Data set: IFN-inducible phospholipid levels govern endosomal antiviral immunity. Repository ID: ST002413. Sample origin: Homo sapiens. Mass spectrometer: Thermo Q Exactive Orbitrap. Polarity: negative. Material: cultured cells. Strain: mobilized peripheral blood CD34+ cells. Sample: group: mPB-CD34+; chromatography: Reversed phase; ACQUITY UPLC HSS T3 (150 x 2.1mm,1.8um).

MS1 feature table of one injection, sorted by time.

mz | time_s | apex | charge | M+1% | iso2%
241.1201 | 509 | 7.3e3 | - | - | -
222.1254 | 509 | 5.7e3 | - | - | -
205.1097 | 509 | 5.4e3 | - | - | -
217.1097 | 509 | 5.3e3 | - | - | -
188.0830 | 509 | 5.1e3 | - | - | -
155.0822 | 509 | 5.0e3 | - | - | -
229.1097 | 509 | 4.6e3 | - | - | -
154.0981 | 509 | 4.5e3 | - | - | -
209.1298 | 509 | 4.5e3 | - | - | -
211.0637 | 509 | 4.4e3 | - | - | -
162.0669 | 509 | 4.3e3 | - | - | -
193.0983 | 509 | 4.3e3 | - | - | -
183.0774 | 509 | 4.3e3 | - | - | -
225.1250 | 509 | 4.2e3 | - | - | -
179.0825 | 509 | 4.2e3 | - | - | -
209.1186 | 509 | 4.1e3 | - | - | -
248.1412 | 509 | 4.1e3 | - | - | -
471.3348 | 510 | 1.5e4 | 1 | 32 | -
165.1030 | 510 | 4.3e3 | - | - | -
228.1692 | 510 | 4.1e3 | - | - | -
695.3152 | 511 | 3.2e4 | 1 | 42 | -
681.2997 | 511 | 2.6e4 | 1 | 43 | -
698.2895 | 511 | 6.2e3 | - | - | -
283.2491 | 511 | 5.2e3 | - | - | -
425.1828 | 511 | 4.3e3 | - | - | -
391.0226 | 511 | 4.3e3 | - | - | -
296.2608 | 511 | 3.8e3 | - | - | -
255.2474 | 511 | 7.0e3 | - | - | -
271.9417 | 511 | 4.7e3 | - | - | -
170.0820 | 511 | 3.9e3 | - | - | -
489.3033 | 512 | 6.0e3 | - | - | -
370.9522 | 512 | 5.4e3 | - | - | -
266.1524 | 512 | 4.7e3 | - | - | -
462.3012 | 513 | 5.4e3 | - | - | -
224.9331 | 513 | 5.3e3 | - | - | -
279.1647 | 513 | 4.2e3 | - | - | -
271.1927 | 513 | 5.8e3 | - | - | -
394.2899 | 513 | 5.3e3 | - | - | -
680.3772 | 513 | 5.0e3 | - | - | -
403.2659 | 514 | 2.8e4 | - | - | -
481.1255 | 514 | 4.3e3 | - | - | -
641.4296 | 514 | 6.2e3 | - | - | -
599.2521 | 514 | 5.2e3 | - | - | -
422.0814 | 514 | 4.9e3 | - | - | -
236.0970 | 514 | 4.7e3 | - | - | -
171.9575 | 514 | 4.3e3 | - | - | -
580.2129 | 515 | 5.5e3 | - | - | -
420.9670 | 515 | 4.0e3 | - | - | -
205.1096 | 515 | 4.0e3 | - | - | -
256.2008 | 515 | 3.8e3 | - | - | -
504.2779 | 516 | 6.4e3 | - | - | -
253.1455 | 516 | 6.1e3 | - | - | -
397.1501 | 516 | 4.8e3 | - | - | -
1281.0026 | 516 | 4.6e3 | - | - | -
237.1867 | 516 | 4.1e3 | - | - | -
507.1492 | 516 | 4.1e3 | - | - | -
449.3294 | 517 | 1.4e4 | 1 | 38 | -
313.2398 | 517 | 5.1e3 | - | - | -
195.1027 | 517 | 4.3e3 | - | - | -
158.9387 | 517 | 4.0e3 | - | - | -
656.1935 | 517 | 4.0e3 | - | - | -
352.9793 | 517 | 3.9e3 | - | - | -
166.0983 | 517 | 5.1e3 | - | - | -
511.1477 | 517 | 4.0e3 | - | - | -
527.2920 | 517 | 4.0e3 | - | - | -
694.4335 | 518 | 1.1e4 | 1 | 47 | -
1479.9884 | 518 | 1.0e4 | - | - | -
708.4486 | 518 | 1.0e4 | 1 | 49 | -
209.1550 | 518 | 4.4e3 | - | - | -
407.9170 | 518 | 4.3e3 | - | - | -
692.4542 | 518 | 6.8e3 | - | - | -
157.0114 | 518 | 5.2e3 | - | - | -
251.1150 | 518 | 4.0e3 | - | - | -
197.0933 | 519 | 5.3e3 | - | - | -
222.1253 | 519 | 4.2e3 | - | - | -
255.2475 | 520 | 6.8e3 | - | - | -
394.1763 | 520 | 6.5e3 | - | - | -
237.9509 | 520 | 6.1e3 | - | - | -
569.3714 | 520 | 5.9e3 | - | - | -
302.9643 | 520 | 4.5e3 | - | - | -
227.0417 | 520 | 4.4e3 | - | - | -
301.2395 | 520 | 4.2e3 | - | - | -
679.3737 | 520 | 9.2e3 | - | - | -
517.3152 | 520 | 6.3e3 | - | - | -
403.1967 | 520 | 3.9e3 | - | - | -
364.2123 | 520 | 3.8e3 | - | - | -
301.2186 | 521 | 2.6e4 | 1 | 26 | -
150.0668 | 521 | 1.8e4 | - | - | -
641.4296 | 521 | 1.4e4 | - | - | -
223.0828 | 521 | 4.3e3 | - | - | -
299.1599 | 521 | 3.9e3 | - | - | -
339.1839 | 522 | 1.1e4 | - | - | -
200.1375 | 522 | 4.3e3 | - | - | -
391.0225 | 522 | 4.1e3 | - | - | -
214.1453 | 523 | 5.7e3 | - | - | -
182.9885 | 523 | 5.3e3 | - | - | -
256.2008 | 523 | 4.3e3 | - | - | -
339.2919 | 523 | 4.3e3 | - | - | -
210.0668 | 523 | 4.1e3 | - | - | -
285.2083 | 523 | 6.6e3 | - | - | -
593.1623 | 523 | 5.0e3 | - | - | -
613.3982 | 523 | 4.7e3 | - | - | -
178.9428 | 523 | 4.3e3 | - | - | -
297.2083 | 523 | 4.0e3 | - | - | -
297.1454 | 523 | 4.0e3 | - | - | -
344.9806 | 525 | 6.0e3 | - | - | -
221.0823 | 525 | 4.7e3 | - | - | -
232.0621 | 525 | 4.4e3 | - | - | -
323.2220 | 525 | 4.4e3 | - | - | -
150.0668 | 525 | 1.6e4 | - | - | -
553.1785 | 525 | 5.8e3 | - | - | -
507.1496 | 525 | 5.4e3 | - | - | -
255.1612 | 525 | 4.4e3 | - | - | -
170.0820 | 525 | 4.3e3 | - | - | -
228.1692 | 525 | 3.9e3 | - | - | -
229.1096 | 526 | 5.9e3 | - | - | -
159.0661 | 526 | 4.5e3 | - | - | -
169.0616 | 526 | 4.0e3 | - | - | -
295.1386 | 527 | 4.9e3 | - | - | -
311.2242 | 527 | 4.0e3 | - | - | -
172.0977 | 527 | 3.8e3 | - | - | -
209.1185 | 527 | 6.1e3 | - | - | -
397.1610 | 527 | 4.6e3 | - | - | -
309.2813 | 527 | 4.6e3 | - | - | -
167.0711 | 527 | 4.0e3 | - | - | -
485.3979 | 528 | 7.8e3 | - | - | -
365.1418 | 528 | 7.1e3 | - | - | -
216.0135 | 528 | 4.4e3 | - | - | -
456.2547 | 528 | 4.3e3 | - | - | -
257.2131 | 528 | 3.9e3 | - | - | -
155.8737 | 529 | 8.7e3 | - | - | -
339.1842 | 529 | 6.0e3 | - | - | -
491.3198 | 529 | 5.2e3 | - | - | -
270.0885 | 529 | 4.8e3 | - | - | -
471.3821 | 529 | 5.0e3 | - | - | -
171.9575 | 529 | 3.8e3 | - | - | -
311.1365 | 530 | 6.6e3 | - | - | -
265.2184 | 530 | 4.6e3 | - | - | -
387.1161 | 530 | 4.6e3 | - | - | -
501.3217 | 530 | 4.4e3 | - | - | -
271.0861 | 530 | 3.9e3 | - | - | -
181.0869 | 531 | 4.3e3 | - | - | -
370.9521 | 531 | 3.9e3 | - | - | -
461.3142 | 531 | 1.5e4 | - | - | -
447.2982 | 531 | 1.4e4 | - | - | -
437.2692 | 531 | 6.5e3 | - | - | -
464.2883 | 531 | 6.4e3 | - | - | -
481.1259 | 531 | 5.3e3 | - | - | -
507.3754 | 531 | 5.2e3 | - | - | -
206.0073 | 531 | 5.1e3 | - | - | -
299.1600 | 531 | 4.7e3 | - | - | -
196.0252 | 531 | 4.2e3 | - | - | -
655.4460 | 531 | 4.2e3 | - | - | -
256.2009 | 531 | 3.8e3 | - | - | -
214.1533 | 532 | 4.8e3 | - | - | -
216.1245 | 532 | 4.8e3 | - | - | -
410.2486 | 532 | 4.6e3 | - | - | -
307.0791 | 532 | 4.6e3 | - | - | -
582.3805 | 533 | 1.3e4 | 1 | 51 | -
568.3648 | 533 | 1.9e4 | 1 | 35 | -
470.2704 | 533 | 5.1e3 | - | - | -
269.1519 | 533 | 4.0e3 | - | - | -
788.5480 | 534 | 8.9e3 | - | - | -
473.2845 | 534 | 6.2e3 | - | - | -
1281.0036 | 534 | 4.7e3 | - | - | -
475.3239 | 534 | 4.4e3 | - | - | -
403.1965 | 534 | 3.9e3 | - | - | -
656.1933 | 534 | 5.5e3 | - | - | -
271.0862 | 534 | 4.7e3 | - | - | -
833.6138 | 535 | 5.2e3 | - | - | -
171.0272 | 535 | 5.1e3 | - | - | -
1180.0069 | 535 | 7.8e3 | - | - | -
168.1027 | 535 | 6.4e3 | - | - | -
237.8719 | 535 | 4.4e3 | - | - | -
504.2780 | 536 | 8.4e3 | - | - | -
257.2132 | 536 | 4.7e3 | - | - | -
473.2444 | 536 | 4.3e3 | - | - | -
219.8758 | 536 | 4.0e3 | - | - | -
296.2608 | 537 | 4.9e3 | - | - | -
166.9935 | 537 | 4.1e3 | - | - | -
744.5577 | 537 | 6.3e3 | - | - | -
242.1849 | 537 | 6.0e3 | - | - | -
227.0417 | 537 | 4.1e3 | - | - | -
478.1514 | 537 | 4.0e3 | - | - | -
311.1886 | 537 | 3.9e3 | - | - | -
256.9600 | 537 | 3.8e3 | - | - | -
655.4456 | 538 | 1.6e4 | 1 | 45 | -
195.1028 | 538 | 4.0e3 | - | - | -
847.6291 | 538 | 3.9e3 | - | - | -
397.3339 | 538 | 7.0e3 | - | - | -
431.3183 | 538 | 5.8e3 | - | - | -
223.9353 | 538 | 4.1e3 | - | - | -
425.1826 | 539 | 5.2e3 | - | - | -
789.5511 | 539 | 5.0e3 | - | - | -
350.0415 | 539 | 4.6e3 | - | - | -
492.1671 | 540 | 6.0e3 | - | - | -
464.3764 | 540 | 4.8e3 | - | - | -
391.0226 | 540 | 4.7e3 | - | - | -
522.3246 | 540 | 4.5e3 | - | - | -
367.3597 | 540 | 4.0e3 | - | - | -
471.3347 | 540 | 6.3e3 | - | - | -
470.2700 | 540 | 6.3e3 | - | - | -
339.3282 | 540 | 4.8e3 | - | - | -
313.2398 | 540 | 4.6e3 | - | - | -
221.0824 | 540 | 3.9e3 | - | - | -
250.1458 | 541 | 9.2e3 | - | - | -
1165.9913 | 541 | 6.6e3 | - | - | -
453.3063 | 541 | 4.2e3 | - | - | -
178.9656 | 541 | 3.9e3 | - | - | -
157.0114 | 541 | 3.9e3 | - | - | -
223.0205 | 542 | 5.4e3 | - | - | -
196.0252 | 542 | 5.2e3 | - | - | -
189.0169 | 542 | 3.9e3 | - | - | -
480.3116 | 543 | 3.0e4 | 1 | 28 | -
389.2926 | 543 | 2.9e4 | 1 | 24 | -
375.2768 | 543 | 2.2e4 | - | - | -
481.1257 | 544 | 5.2e3 | - | - | -
228.1691 | 545 | 5.1e3 | - | - | -
279.1647 | 545 | 4.5e3 | - | - | -
487.2286 | 546 | 1.6e4 | - | - | -
499.1848 | 546 | 1.1e4 | - | - | -
176.8950 | 546 | 1.0e4 | - | - | -
553.1792 | 546 | 7.9e3 | - | - | -
239.1296 | 546 | 6.5e3 | - | - | -
232.0621 | 546 | 5.2e3 | - | - | -
211.0636 | 546 | 4.6e3 | - | - | -
283.2492 | 546 | 4.6e3 | - | - | -
615.4610 | 547 | 3.6e4 | 1 | 43 | -
422.2159 | 547 | 3.4e4 | - | - | -
431.1958 | 547 | 3.3e4 | - | - | -
432.1949 | 547 | 2.2e4 | - | - | -
256.2231 | 547 | 2.1e4 | - | - | -
729.4143 | 547 | 1.8e4 | 1 | 61 | -
399.2079 | 547 | 1.8e4 | - | - | -
417.1812 | 547 | 1.7e4 | - | - | -
395.1959 | 547 | 1.6e4 | - | - | -
418.1784 | 547 | 1.6e4 | - | - | -
519.1780 | 547 | 1.5e4 | 1 | 48 | -
272.8844 | 547 | 1.5e4 | - | - | -
537.3490 | 547 | 1.4e4 | - | - | -
315.1899 | 547 | 1.4e4 | - | - | -
473.2128 | 547 | 1.4e4 | - | - | -
353.1652 | 547 | 1.3e4 | - | - | -
433.1919 | 547 | 1.3e4 | - | - | -
434.1714 | 547 | 1.1e4 | - | - | -
461.0993 | 547 | 1.1e4 | - | - | -
267.1978 | 547 | 9.6e3 | - | - | -
500.1832 | 547 | 9.4e3 | - | - | -
435.1692 | 547 | 8.9e3 | - | - | -
779.5751 | 547 | 8.5e3 | - | - | -
269.1771 | 547 | 8.4e3 | - | - | -
395.1524 | 547 | 7.8e3 | - | - | -
780.5744 | 547 | 7.7e3 | - | - | -
516.1749 | 547 | 7.5e3 | - | - | -
517.2177 | 547 | 7.4e3 | - | - | -
237.8718 | 547 | 7.1e3 | - | - | -
437.1459 | 547 | 6.9e3 | - | - | -
607.3661 | 547 | 6.7e3 | - | - | -
533.1935 | 547 | 6.6e3 | - | - | -
501.2439 | 547 | 6.5e3 | - | - | -
513.2007 | 547 | 5.9e3 | - | - | -
419.1761 | 547 | 5.8e3 | - | - | -
463.1839 | 547 | 5.7e3 | - | - | -
234.8729 | 547 | 5.7e3 | - | - | -
165.0666 | 547 | 5.6e3 | - | - | -
255.6584 | 548 | 2.5e4 | - | - | -
657.3745 | 548 | 2.4e4 | - | - | -
254.8136 | 548 | 1.6e4 | - | - | -
361.2488 | 548 | 1.6e4 | - | - | -
316.8915 | 548 | 1.6e4 | - | - | -
413.2238 | 548 | 1.6e4 | - | - | -
771.4607 | 548 | 1.2e4 | 1 | 55 | -
185.9111 | 548 | 9.2e3 | - | - | -
575.1861 | 548 | 8.4e3 | - | - | -
254.8069 | 548 | 7.4e3 | - | - | -
305.0243 | 548 | 7.3e3 | - | - | -
356.1861 | 548 | 7.2e3 | - | - | -
533.1392 | 548 | 6.9e3 | - | - | -
744.5580 | 548 | 5.7e3 | - | - | -
490.2030 | 548 | 5.7e3 | - | - | -
489.3034 | 548 | 5.6e3 | - | - | -
311.2243 | 548 | 5.5e3 | - | - | -
448.1392 | 548 | 5.1e3 | - | - | -
315.1823 | 548 | 4.9e3 | - | - | -
215.0054 | 548 | 4.8e3 | - | - | -
209.1550 | 548 | 4.7e3 | - | - | -
531.3308 | 550 | 2.6e4 | - | - | -
203.9300 | 550 | 1.1e4 | - | - | -
506.2930 | 550 | 7.7e3 | - | - | -
158.0818 | 550 | 5.9e3 | - | - | -
655.3950 | 550 | 5.8e3 | - | - | -
159.0660 | 551 | 5.1e3 | - | - | -
597.4037 | 551 | 4.4e3 | - | - | -
223.1343 | 551 | 3.8e3 | - | - | -
469.2679 | 552 | 1.5e4 | - | - | -
295.2654 | 552 | 5.9e3 | - | - | -
399.2536 | 552 | 5.7e3 | - | - | -
229.1815 | 552 | 5.6e3 | - | - | -
180.9234 | 552 | 5.1e3 | - | - | -
223.0289 | 553 | 2.9e4 | - | - | -
239.0603 | 553 | 1.8e4 | - | - | -
365.2477 | 554 | 1.3e4 | - | - | -
380.1610 | 554 | 6.1e3 | - | - | -
243.1609 | 554 | 5.6e3 | - | - | -
284.1958 | 554 | 5.1e3 | - | - | -
284.9917 | 554 | 4.5e3 | - | - | -
511.1487 | 554 | 4.4e3 | - | - | -
311.1365 | 554 | 6.1e3 | - | - | -
153.0665 | 554 | 5.5e3 | - | - | -
255.1612 | 554 | 4.3e3 | - | - | -
492.1668 | 554 | 4.3e3 | - | - | -
474.3116 | 555 | 1.2e4 | - | - | -
172.1421 | 555 | 5.6e3 | - | - | -
744.5577 | 555 | 4.9e3 | - | - | -
491.3205 | 556 | 1.5e4 | 1 | 42 | -
169.0979 | 556 | 5.4e3 | - | - | -
236.0969 | 556 | 5.2e3 | - | - | -
805.6245 | 556 | 3.9e3 | - | - | -
551.3399 | 557 | 6.0e3 | - | - | -
295.1386 | 557 | 5.3e3 | - | - | -
299.1605 | 557 | 4.8e3 | - | - | -
265.2184 | 557 | 5.3e3 | - | - | -
253.1456 | 557 | 4.6e3 | - | - | -
418.2156 | 557 | 4.2e3 | - | - | -
150.0555 | 557 | 4.1e3 | - | - | -
333.2301 | 558 | 2.2e4 | - | - | -
353.3076 | 558 | 6.4e3 | - | - | -
379.2356 | 558 | 6.1e3 | - | - | -
197.0932 | 558 | 5.5e3 | - | - | -
269.1518 | 558 | 4.7e3 | - | - | -
485.3503 | 559 | 1.5e4 | - | - | -
293.2499 | 559 | 1.4e4 | - | - | -
313.2398 | 559 | 5.5e3 | - | - | -
209.1185 | 559 | 4.9e3 | - | - | -
270.0886 | 559 | 4.5e3 | - | - | -
238.9695 | 559 | 4.1e3 | - | - | -
297.1453 | 559 | 3.9e3 | - | - | -
355.2869 | 559 | 3.2e4 | 1 | 24 | -
524.0947 | 559 | 6.3e3 | - | - | -
575.1859 | 559 | 5.2e3 | - | - | -
160.9353 | 559 | 4.2e3 | - | - | -
453.3062 | 559 | 4.0e3 | - | - | -
727.6129 | 560 | 7.1e3 | - | - | -
533.1932 | 560 | 4.9e3 | - | - | -
659.5499 | 560 | 4.5e3 | - | - | -
337.2070 | 560 | 4.1e3 | - | - | -
363.2531 | 561 | 3.3e4 | 1 | 19 | -
381.1754 | 561 | 3.2e4 | 1 | 23 | -
472.2424 | 561 | 1.7e4 | - | - | -
327.2555 | 561 | 6.9e3 | - | - | -
605.4119 | 561 | 6.7e3 | - | - | -
507.1495 | 561 | 6.2e3 | - | - | -
309.2812 | 561 | 5.2e3 | - | - | -
470.2699 | 561 | 4.6e3 | - | - | -
296.2608 | 561 | 4.2e3 | - | - | -
349.2374 | 561 | 3.8e4 | 1 | 16 | -
613.5261 | 561 | 2.4e4 | 1 | 41 | -
366.2275 | 561 | 2.1e4 | 1 | 32 | -
521.2677 | 561 | 1.9e4 | - | - | -
431.2410 | 561 | 9.9e3 | - | - | -
476.3272 | 561 | 8.5e3 | - | - | -
205.5974 | 561 | 7.9e3 | - | - | -
448.2314 | 561 | 6.8e3 | - | - | -
257.1768 | 561 | 5.5e3 | - | - | -
394.2900 | 561 | 5.3e3 | - | - | -
207.1393 | 561 | 5.2e3 | - | - | -
181.0981 | 561 | 5.2e3 | - | - | -
511.1477 | 561 | 4.8e3 | - | - | -
193.0870 | 561 | 4.8e3 | - | - | -
417.2250 | 561 | 4.6e3 | - | - | -
340.2377 | 561 | 3.8e3 | - | - | -
445.2573 | 562 | 6.1e3 | - | - | -
195.1391 | 562 | 5.6e3 | - | - | -
235.1346 | 562 | 5.6e3 | - | - | -
420.3246 | 562 | 5.1e3 | - | - | -
595.3734 | 562 | 4.7e3 | - | - | -
238.9134 | 563 | 4.8e3 | - | - | -
265.2185 | 563 | 4.4e3 | - | - | -
230.1404 | 563 | 4.3e3 | - | - | -
494.2136 | 564 | 5.6e3 | - | - | -
409.2466 | 565 | 1.7e4 | 1 | 29 | -
536.3044 | 565 | 1.0e4 | - | - | -
299.1876 | 565 | 6.3e3 | - | - | -
213.1136 | 565 | 5.6e3 | - | - | -
806.5933 | 565 | 4.5e3 | - | - | -
448.1391 | 565 | 4.4e3 | - | - | -
237.1868 | 565 | 4.4e3 | - | - | -
235.9798 | 565 | 4.4e3 | - | - | -
156.0662 | 565 | 4.0e3 | - | - | -
325.3126 | 566 | 6.3e3 | - | - | -
258.9017 | 567 | 5.9e3 | - | - | -
220.9554 | 567 | 5.7e3 | - | - | -
167.0710 | 567 | 4.9e3 | - | - | -
342.2005 | 567 | 4.8e3 | - | - | -
559.3630 | 567 | 8.2e3 | - | - | -
229.1815 | 568 | 6.2e3 | - | - | -
522.3252 | 568 | 5.1e3 | - | - | -
315.1825 | 568 | 4.9e3 | - | - | -
404.1062 | 568 | 4.1e3 | - | - | -
408.1919 | 569 | 6.3e3 | - | - | -
